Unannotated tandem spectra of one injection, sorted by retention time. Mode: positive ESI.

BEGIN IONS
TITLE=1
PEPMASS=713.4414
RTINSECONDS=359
139.0078 19
161.0831 24
174.0974 15
186.0773 20
189.0511 20
201.2384 19
202.0807 14
243.9454 13
264.9289 15
287.1489 15
303.9887 26
343.6604 23
358.2946 14
371.1642 12
405.9382 17
409.1686 12
435.7636 28
439.8363 17
478.2788 11
485.2727 15
508.1326 18
537.4014 19
538.2897 18
540.3928 11
568.1911 12
569.1973 15
575.4871 17
586.7184 18
592.3579 12
625.3765 14
646.3489 22
653.6862 16
660.2772 19
674.2299 14
674.3487 14
713.4461 100
END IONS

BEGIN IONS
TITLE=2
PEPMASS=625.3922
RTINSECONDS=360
128.9582 10
137.1368 13
140.0846 12
141.0591 13
155.0628 18
156.0731 11
160.0843 12
170.0948 9
185.1174 12
186.0963 15
199.1068 14
206.0868 10
213.1028 11
216.9112 13
222.9500 9
271.1426 9
279.0584 9
281.9250 13
288.9222 9
303.1426 8
335.0811 8
342.8713 12
392.1626 12
424.8438 10
460.8131 9
488.8921 8
537.3868 11
537.4001 10
542.3794 10
546.1217 10
553.2916 9
554.3149 8
559.0671 11
560.8851 10
622.4186 9
625.3956 100
END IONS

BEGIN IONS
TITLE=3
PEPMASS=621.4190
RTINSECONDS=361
149.0964 65
171.0983 66
183.1028 46
188.9498 35
207.8994 38
236.1839 66
237.8876 35
240.9579 31
241.1774 11
242.9597 86
278.8955 44
280.9134 44
288.9187 52
316.0996 19
345.7408 42
381.9665 52
391.1936 30
405.8981 48
447.0829 35
483.7175 35
511.3185 56
527.2599 30
537.3926 100
537.4357 39
539.3707 22
553.3079 54
560.9227 29
565.3813 29
577.3602 32
578.3458 29
579.1095 6
584.7532 40
588.1801 16
619.3637 39
619.4033 40
619.4628 49
END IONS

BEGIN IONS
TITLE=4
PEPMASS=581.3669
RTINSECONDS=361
142.0512 14
168.9467 14
170.0921 7
171.0752 22
200.1127 19
243.1119 10
283.7959 23
293.2173 8
315.2047 15
315.9720 11
318.9081 12
325.2480 15
344.1325 11
347.1593 9
375.2047 16
393.1284 14
399.2051 16
411.1554 22
423.8184 11
435.7590 15
437.9388 12
452.0916 11
456.8011 13
465.0692 15
469.2326 14
492.8072 20
523.2863 10
526.3229 13
527.5381 6
534.7809 14
564.5292 14
571.7875 13
572.5682 22
574.6895 8
579.3748 15
581.3710 100
END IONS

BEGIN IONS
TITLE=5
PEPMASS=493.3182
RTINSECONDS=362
140.0844 11
149.9919 10
154.9883 12
156.9868 9
160.0363 11
171.0616 9
174.0893 9
174.1891 9
235.0655 11
243.1227 10
243.8488 9
261.1263 10
265.1554 9
274.1790 12
282.2423 10
286.9496 13
334.1887 12
339.0269 9
342.0092 10
352.0155 11
357.1348 11
362.0298 11
366.1464 12
370.0221 11
375.6598 12
380.0042 11
383.2118 13
407.0654 9
408.0575 10
421.1797 10
440.9636 10
445.1823 11
461.7573 10
462.0268 11
478.4524 10
493.3169 100
END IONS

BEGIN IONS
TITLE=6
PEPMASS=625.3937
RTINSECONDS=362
126.0659 36
178.9707 41
220.9306 44
252.9958 35
271.1391 26
287.8910 32
290.1885 63
339.8887 35
359.8631 54
371.1724 34
375.8141 29
385.1858 51
386.8359 30
390.9295 55
399.2091 26
408.1825 38
413.1838 19
423.7816 53
425.7915 30
427.1314 42
473.9009 17
494.6646 24
537.4029 30
538.3815 24
539.3964 33
553.2745 26
554.3190 39
578.8000 49
579.1783 43
621.4352 31
622.1896 25
622.4248 65
623.2922 61
623.3866 30
623.4252 33
625.3967 100
END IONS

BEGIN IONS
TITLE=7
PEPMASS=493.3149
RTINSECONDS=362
100.0755 9
113.0628 9
122.0578 9
142.0678 8
157.0517 10
162.1609 8
171.0677 8
195.1443 8
207.9738 9
230.1059 10
242.0889 7
243.0973 7
243.1252 11
259.1179 12
272.1527 8
274.8914 7
288.1613 8
288.9321 11
295.1426 9
300.6836 8
309.8602 9
319.0574 9
339.0783 8
357.1371 8
365.1474 8
367.0115 9
369.1460 15
380.0276 8
401.1673 8
406.0524 10
411.0223 8
433.7796 9
437.1806 11
453.1847 7
479.5284 9
493.3114 100
END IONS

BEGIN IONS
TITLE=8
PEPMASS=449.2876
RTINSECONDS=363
98.8627 16
156.0680 12
199.0972 16
222.9795 13
236.9858 12
243.1066 19
254.9560 12
258.9951 18
264.0903 23
270.9753 19
277.0106 20
279.0881 15
287.9890 13
291.0266 13
301.0288 18
333.7269 12
335.7478 10
337.1566 19
346.7071 13
351.1498 20
357.1500 14
365.1380 15
366.1503 25
369.1498 18
379.0350 14
387.1413 12
388.1602 17
390.2019 16
391.2130 17
401.1681 21
403.1757 13
405.1658 22
419.1716 18
421.1227 14
437.2020 14
449.2872 100
END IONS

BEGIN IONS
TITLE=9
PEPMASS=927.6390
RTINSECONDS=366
141.0451 14
189.0485 14
218.9386 14
238.8373 14
254.8484 14
294.8662 15
331.9845 17
353.8745 25
357.1392 15
371.1578 38
385.1826 18
404.9607 16
410.3131 21
412.1697 16
413.2169 16
419.1855 20
421.2867 16
423.0656 14
456.1343 17
464.1906 14
520.9316 19
537.3956 100
538.3961 41
538.4030 26
539.4359 16
541.1707 14
551.2270 14
588.7648 21
612.8186 17
698.3489 15
781.2988 15
843.3153 17
923.0012 16
924.0033 15
924.0588 14
925.6063 17
END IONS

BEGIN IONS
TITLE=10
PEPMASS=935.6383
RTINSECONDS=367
140.0775 7
146.9799 9
175.1310 8
221.0581 7
226.9440 7
227.1299 7
275.1755 8
318.1518 8
321.1500 20
351.1240 7
357.1471 8
371.1528 7
372.1734 7
419.1824 33
419.2464 9
420.1718 10
421.0332 8
421.2354 100
422.1734 9
422.2328 35
423.2430 12
478.1178 9
480.2919 10
509.1965 10
537.4000 20
537.7081 9
539.3893 11
561.6490 8
569.1119 8
603.2386 7
632.7595 8
672.0612 7
687.1176 7
723.5225 10
737.3516 8
897.5583 7
END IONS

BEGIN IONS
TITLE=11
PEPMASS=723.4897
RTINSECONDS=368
146.9775 57
277.6937 7
309.9025 53
349.1800 61
350.1662 37
353.2380 48
371.1713 44
372.1695 63
372.8111 59
373.1724 76
373.2608 11
375.3902 13
378.0170 7
379.9853 33
419.1812 44
419.8416 43
423.1431 36
439.1563 49
518.2138 43
537.4081 100
538.4006 47
547.1316 44
554.8446 24
566.9868 29
583.8633 49
599.7486 29
609.0549 43
625.1874 59
661.7560 25
661.8892 45
666.4182 23
679.1432 80
706.4240 36
721.4033 51
721.4949 29
END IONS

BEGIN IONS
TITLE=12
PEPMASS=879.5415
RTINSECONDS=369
128.9604 6
132.8864 8
158.8001 10
161.0805 8
226.9499 9
242.8803 9
278.9055 7
308.8487 6
332.3505 6
333.2255 7
352.8976 8
358.8523 7
361.2617 6
363.2560 7
364.1425 8
365.1385 100
365.3360 7
366.1423 25
367.1413 13
371.1526 6
377.2008 8
414.8810 9
421.2700 6
427.1112 8
436.8278 8
448.9363 6
465.2413 9
484.8474 9
537.4005 26
538.3986 19
539.3688 7
634.2720 7
653.0400 7
665.7759 6
673.3566 7
772.0463 6
END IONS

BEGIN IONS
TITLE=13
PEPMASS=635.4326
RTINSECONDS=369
102.0202 18
133.9761 28
165.8080 24
198.9748 19
226.9499 15
230.0034 21
232.9133 15
273.1717 12
296.8275 17
297.0435 13
337.2559 15
357.1464 22
371.1613 18
389.1296 15
397.0293 21
399.1538 14
408.8868 18
439.1687 12
459.3829 25
468.1263 25
485.2902 24
487.3003 12
488.8568 17
503.1335 17
527.0496 12
534.3948 14
537.3757 17
540.7026 15
553.1111 17
556.8292 12
565.1304 8
577.3410 16
577.3936 18
633.3902 31
633.4553 22
635.4308 100
END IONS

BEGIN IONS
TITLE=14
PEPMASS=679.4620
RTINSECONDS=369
129.1662 31
133.0907 27
143.0827 16
187.2111 30
240.9548 21
305.2218 25
316.9742 23
327.1822 6
351.1873 44
363.2201 32
365.1268 21
366.1391 21
371.1488 36
371.1987 21
385.2213 10
386.2767 16
419.1933 17
420.1922 21
450.4980 31
478.5268 16
488.7160 23
496.1934 21
509.6096 32
536.8083 10
537.3941 16
551.1190 21
573.7886 32
579.5285 14
580.0222 16
594.0884 27
646.1211 16
652.5315 15
655.8046 10
676.3295 23
677.4556 29
679.4605 100
END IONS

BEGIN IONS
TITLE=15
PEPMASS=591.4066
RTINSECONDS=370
110.9754 11
142.0656 11
206.8990 12
223.1313 10
317.1373 5
327.1607 11
334.1200 15
339.0053 8
354.0352 8
365.1383 8
371.1489 7
373.7801 10
383.1655 3
400.8177 10
419.2015 7
420.1798 8
452.2698 14
487.5553 8
537.4081 10
551.6052 10
589.3936 10
591.4113 100
END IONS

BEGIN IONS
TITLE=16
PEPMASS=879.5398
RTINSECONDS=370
129.9818 9
134.0269 8
209.9303 13
236.8517 7
266.8242 7
290.9047 7
297.9189 8
313.9272 10
339.1446 12
343.3543 9
358.1515 7
365.0812 6
365.1367 100
365.2486 7
365.3018 6
366.1393 19
367.1414 9
385.1725 7
418.9367 9
421.2333 7
463.9287 8
522.3722 7
537.3935 9
538.0081 5
538.3926 9
539.3846 9
540.4159 7
541.0870 8
573.1453 7
603.0089 6
669.1903 9
711.3574 7
731.8763 7
796.4188 9
834.5295 9
860.2874 9
END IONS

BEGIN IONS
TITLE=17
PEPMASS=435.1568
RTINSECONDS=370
99.1281 12
105.0355 33
119.0879 100
161.0983 38
177.0245 44
235.0291 24
259.0018 17
280.1434 44
299.0502 26
309.1357 50
361.2959 43
369.1310 37
369.1654 39
387.1516 35
387.2984 12
390.3045 34
405.1589 44
431.2055 22
END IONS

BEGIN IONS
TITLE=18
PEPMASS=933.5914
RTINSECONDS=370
129.9886 13
142.0917 13
174.0921 10
192.9984 10
193.9757 11
219.9616 8
243.1968 10
301.1741 9
310.2880 9
321.1443 11
327.9964 7
359.1428 10
371.1758 8
372.1619 19
382.2116 8
413.2570 8
419.1844 100
419.2831 10
419.8946 11
420.1897 38
420.2862 11
420.8821 8
420.9270 7
421.1721 8
421.2234 14
439.1563 11
537.3712 16
538.3821 11
580.7991 8
589.2377 9
633.0898 10
666.9628 9
742.9828 9
754.4189 9
842.2689 10
868.2741 8
END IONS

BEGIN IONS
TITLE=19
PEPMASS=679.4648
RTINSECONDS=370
105.0722 57
128.9559 46
165.0504 40
228.1238 54
245.1561 66
331.2159 46
333.1130 37
341.2076 59
357.1594 66
360.8912 65
362.1211 59
365.1282 43
371.1577 100
373.1147 40
374.9006 41
394.3294 53
419.1812 49
451.2165 40
459.4299 32
487.0896 38
505.1357 60
513.0977 51
531.2204 59
537.3850 65
537.4174 74
547.3829 29
553.1207 28
593.3611 22
593.6956 31
594.1467 50
609.2858 53
616.3361 41
634.6683 60
643.0087 22
659.0759 59
677.4478 41
END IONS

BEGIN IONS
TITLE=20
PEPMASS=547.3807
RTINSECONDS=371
135.0841 18
174.0972 20
205.2418 23
229.9127 7
231.1940 5
310.0179 20
314.8197 19
351.2505 10
357.1482 17
362.2798 13
392.3120 15
424.3308 5
481.2820 8
489.3275 15
501.1887 14
533.4517 15
533.7229 17
547.3809 100
END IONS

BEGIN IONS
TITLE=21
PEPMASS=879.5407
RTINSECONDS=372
129.9885 22
140.9101 24
227.0589 23
230.0968 22
243.1019 24
256.9939 22
264.9384 19
273.0399 16
320.7804 24
324.3549 22
357.1763 16
361.2291 27
365.1389 100
366.1316 33
368.3052 16
379.9073 17
382.8301 16
439.1475 16
454.9823 28
525.2322 20
537.1631 17
537.3894 44
537.6568 19
538.3920 29
539.4003 36
540.0962 20
544.1603 17
547.1636 23
612.2905 23
624.1522 21
642.2008 19
643.0636 21
656.1661 17
722.2856 16
778.2741 16
877.5345 16
END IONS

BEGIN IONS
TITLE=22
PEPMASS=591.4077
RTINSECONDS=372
133.0883 36
155.0676 25
197.1065 27
203.1400 22
207.9537 11
216.9696 23
220.9306 24
221.0578 23
228.1206 22
236.1623 24
323.0014 15
357.1424 25
358.8822 22
371.1601 20
374.8502 18
385.1233 17
385.1780 31
404.2474 21
407.0293 22
416.4998 21
461.2785 15
472.0052 31
515.3538 21
518.5577 24
520.5810 8
530.1058 17
559.2596 32
562.1768 25
563.0738 15
575.5964 14
576.4802 29
587.1037 14
591.4085 100
END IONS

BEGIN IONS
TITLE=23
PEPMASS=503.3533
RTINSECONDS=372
142.9421 17
163.0796 8
187.1429 4
196.0684 13
228.1146 18
237.8045 7
246.0823 9
264.1065 8
278.0816 9
327.0524 11
351.1162 7
369.0963 8
371.1756 11
381.1231 11
383.0872 7
383.1417 11
385.1624 11
389.3531 7
396.0976 11
399.1575 11
402.1892 9
405.1523 11
415.1767 10
416.3170 14
421.2452 14
422.1321 7
440.1403 9
458.1719 7
460.1627 12
460.2105 14
496.0955 11
499.2790 6
503.3552 100
END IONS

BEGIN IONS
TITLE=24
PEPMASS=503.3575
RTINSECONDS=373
97.0798 17
99.8626 3
133.0607 21
154.0630 30
155.9785 13
175.9351 24
191.0154 24
196.0712 21
236.0216 26
239.9517 23
241.1648 7
254.0099 23
286.9834 12
291.0708 20
325.8837 11
359.2669 34
371.1579 31
371.1946 26
374.8233 13
383.1691 17
388.1407 19
428.9433 16
433.1912 18
435.1486 15
467.7988 20
496.4902 9
497.8170 12
503.3570 100
END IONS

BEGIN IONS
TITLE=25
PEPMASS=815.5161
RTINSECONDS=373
132.9896 8
229.0414 11
257.2716 8
299.1050 9
344.8973 8
357.1312 9
385.1703 8
388.7526 7
419.1605 15
421.9195 10
427.9093 11
436.1872 9
479.1189 9
499.8173 9
523.3001 14
537.3947 39
538.3959 26
550.0959 9
553.1718 10
563.0125 9
567.2991 9
568.2950 9
568.7839 9
581.2448 7
673.2994 9
698.0060 10
701.7022 13
710.4493 8
726.5228 8
730.4066 7
733.9501 13
743.4217 9
764.9176 9
798.3121 9
813.3516 11
815.5144 100
END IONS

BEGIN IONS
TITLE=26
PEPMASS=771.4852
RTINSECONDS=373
200.1049 7
226.9588 8
243.7960 6
254.9497 7
257.1312 6
258.9471 8
262.1082 7
262.1565 6
271.1588 10
292.8971 7
294.9478 7
315.9013 9
318.9543 9
321.9543 10
344.8825 7
345.8960 9
365.1570 8
367.2136 7
416.1082 11
424.3268 7
481.6970 7
495.1341 7
520.1044 10
534.8270 8
537.3893 6
537.4400 10
538.3920 8
550.4881 10
581.3359 8
626.6458 7
636.2281 10
686.4099 7
687.3936 8
724.1376 8
732.5490 8
771.4828 100
END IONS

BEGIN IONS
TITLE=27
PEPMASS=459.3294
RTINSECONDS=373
139.0781 13
187.0803 12
198.9747 20
199.1348 13
217.0635 24
221.1319 19
222.9023 12
266.1254 13
339.2983 13
344.9269 14
356.7364 19
361.0233 20
366.0361 18
371.1601 16
372.8453 6
397.1758 13
411.2968 11
422.8931 12
423.1796 14
453.4003 4
459.3278 100
END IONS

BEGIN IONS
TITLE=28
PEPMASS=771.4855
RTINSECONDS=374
128.9493 7
141.1657 10
155.0605 9
171.0620 9
186.8303 7
214.1270 8
243.1227 7
257.8854 10
279.2849 7
295.8309 8
330.8253 13
347.1712 8
357.1394 7
368.2296 10
371.1702 10
381.2205 8
386.8055 10
401.1635 11
469.1179 11
490.2756 7
500.1744 8
508.2993 12
529.9283 9
537.3982 10
538.3997 10
539.1542 8
606.4503 11
608.3142 7
619.9144 9
673.8438 10
685.3853 17
686.3674 8
708.0974 8
731.5596 7
763.2742 7
771.4860 100
END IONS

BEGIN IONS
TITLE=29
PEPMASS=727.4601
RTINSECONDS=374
116.0796 7
132.9853 11
156.0783 9
183.0977 7
188.0702 11
216.1032 7
228.1361 10
235.1759 9
248.2136 8
263.7837 10
271.1430 6
287.1520 9
301.1676 7
315.1879 8
316.1708 6
331.1729 6
332.9173 6
349.0168 6
359.2149 6
371.1600 7
400.1889 8
401.1610 7
419.1898 6
420.8663 7
429.1297 7
450.8071 6
529.9374 7
537.3938 7
556.8630 7
606.2543 7
641.3531 16
675.0889 7
704.7173 6
723.8928 6
724.3071 7
727.4600 100
END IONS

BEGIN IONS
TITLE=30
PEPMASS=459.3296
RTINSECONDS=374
119.0881 27
155.0952 30
174.0556 26
203.0838 3
217.0903 26
240.1676 25
241.9077 3
277.8864 23
289.1188 20
294.8595 19
300.9466 17
360.8728 12
371.1456 19
372.1697 14
373.1767 20
373.2343 23
374.1577 25
377.0893 11
378.2497 17
418.7173 26
441.7089 26
445.7126 6
455.5524 5
457.3383 19
459.3270 100
END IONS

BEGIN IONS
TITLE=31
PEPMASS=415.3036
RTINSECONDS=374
112.8663 4
119.9388 28
194.1062 25
219.0595 21
234.1485 29
235.2003 43
240.9799 31
249.8185 22
259.1014 20
281.9923 25
282.0424 4
283.2637 20
284.2796 63
297.2688 27
311.2972 33
336.0221 24
371.1417 27
372.1635 35
372.2737 24
373.1651 16
394.7213 35
415.3005 100
END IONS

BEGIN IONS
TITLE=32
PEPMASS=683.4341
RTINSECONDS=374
113.0588 10
125.0534 7
156.0793 7
158.9584 5
171.0647 12
215.0921 6
227.2022 6
233.1202 4
243.1196 5
271.1528 7
278.8993 7
281.2441 10
285.9398 6
287.1492 12
297.2258 5
329.1368 5
357.1169 8
357.1432 7
371.1615 9
403.2046 7
410.0755 7
471.5091 5
506.8196 5
537.3627 5
537.3967 8
579.7019 4
582.4942 6
585.1246 6
597.3157 5
598.3244 5
638.7822 6
641.0024 7
648.9684 6
680.4467 6
680.4844 6
683.4319 100
END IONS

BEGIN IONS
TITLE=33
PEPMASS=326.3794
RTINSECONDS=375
104.9153 26
105.0683 28
116.9325 24
149.1352 28
157.9863 37
160.9621 24
174.9179 19
178.9977 20
184.2048 51
185.0446 30
186.2173 31
187.0399 18
201.0016 22
202.9618 24
204.1687 25
216.9701 27
281.1607 19
326.3839 100
END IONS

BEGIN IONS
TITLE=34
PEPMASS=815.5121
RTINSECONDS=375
98.8945 9
156.9772 8
204.0521 8
217.0346 7
244.2162 5
293.8317 6
294.8732 7
297.2464 6
313.0678 6
388.8633 6
399.1765 6
406.3800 9
407.7854 7
419.7361 5
425.8418 7
465.8475 6
486.6818 6
514.1313 6
526.7795 8
531.9370 6
535.6293 6
536.8737 6
537.3975 100
538.4034 55
539.4073 13
540.3975 8
559.1384 6
564.2090 6
603.0878 6
613.6470 6
662.1050 7
671.2161 6
727.4527 6
752.0657 6
758.2787 6
810.9031 6
END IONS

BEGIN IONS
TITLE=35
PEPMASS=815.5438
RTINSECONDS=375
245.0752 1
256.1654 2
272.0546 2
292.6931 2
297.2462 2
299.8942 2
301.1403 11
324.2263 1
343.0853 2
369.2079 2
370.8731 2
372.1736 2
384.4133 2
420.7312 2
423.2538 2
424.2125 2
433.4569 2
434.2446 2
442.0223 2
483.7003 2
501.4835 2
535.3341 1
536.3707 2
537.0117 1
537.1131 2
537.3115 1
537.3965 100
537.5837 2
538.4018 54
539.3945 10
539.4581 2
540.3902 3
540.4069 2
564.1282 2
631.4086 2
727.6561 2
END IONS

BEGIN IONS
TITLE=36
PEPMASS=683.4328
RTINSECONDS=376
107.9665 5
111.0384 4
140.0752 5
155.0653 4
169.0944 5
171.0607 6
174.0948 4
185.0959 4
186.0828 4
187.0860 5
191.1009 4
213.1813 5
215.0948 4
217.0667 4
229.1140 4
232.0896 4
241.0075 4
243.1260 4
246.1139 5
301.1397 5
331.1750 5
334.1601 7
343.3176 4
350.8929 4
371.1683 6
377.2050 4
396.3279 5
405.1707 4
407.1905 4
408.8428 6
473.0528 5
597.3252 10
599.3151 4
651.5714 5
662.3145 5
683.4342 100
END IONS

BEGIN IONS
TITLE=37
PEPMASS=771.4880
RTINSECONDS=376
112.0874 48
132.9852 31
218.0766 42
220.9605 34
240.9154 28
243.1225 37
264.9225 33
288.1583 47
289.1795 34
299.9769 39
306.0850 29
311.3022 53
325.8195 41
360.9443 34
371.1696 53
371.9816 41
385.1629 32
388.0901 35
399.1682 43
405.3291 33
439.1523 34
491.2363 40
537.4037 35
538.4100 29
618.4926 36
628.3766 56
641.0674 31
668.0378 46
673.6877 35
685.4338 35
691.0206 34
717.4326 34
727.3716 43
751.5248 31
764.6158 35
771.4824 100
END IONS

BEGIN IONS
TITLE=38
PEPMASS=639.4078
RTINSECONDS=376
123.0914 8
141.0492 8
155.0648 10
156.0807 17
156.1379 8
171.0567 9
186.0888 8
199.0993 12
200.1057 9
202.0810 8
214.1122 6
240.2326 9
259.1336 8
279.0320 8
287.1355 8
361.2006 8
361.2658 7
362.1932 12
363.2052 8
365.1447 9
376.1890 7
385.1763 7
387.2007 8
391.1865 7
414.8610 7
468.4281 8
483.1139 9
531.5969 8
550.4141 8
553.2473 7
553.2878 22
553.4065 7
554.2942 15
622.0912 6
624.6304 7
639.4084 100
END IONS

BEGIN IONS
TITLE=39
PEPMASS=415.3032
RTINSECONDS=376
123.1134 41
137.1136 18
189.0074 31
215.8018 44
225.1576 35
231.0098 41
283.2736 30
302.1283 29
315.3112 30
349.0090 9
371.2411 42
372.1659 34
373.1725 45
385.1473 31
399.2574 16
403.1842 28
409.1769 24
415.3023 100
END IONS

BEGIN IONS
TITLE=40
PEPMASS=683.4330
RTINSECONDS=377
111.0402 4
141.0518 4
142.0582 4
155.0674 6
183.0971 4
186.0878 5
199.0836 5
213.1140 4
217.0984 4
229.1134 4
230.1117 6
232.1329 4
259.1208 6
271.1454 5
277.1163 4
287.1483 9
315.1787 5
342.2224 4
371.1550 4
375.1942 8
387.0509 4
401.1653 4
407.1815 5
419.2271 5
456.7368 4
463.2490 4
488.9748 4
525.1952 4
557.2887 5
558.2804 4
597.3279 11
611.3496 4
632.6279 4
666.5093 5
680.4717 6
683.4345 100
END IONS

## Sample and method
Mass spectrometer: maXis
Run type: standard
Method: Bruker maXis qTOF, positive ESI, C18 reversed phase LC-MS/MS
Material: natural product library compound MLS001141300
Data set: NIH Natural Products Library
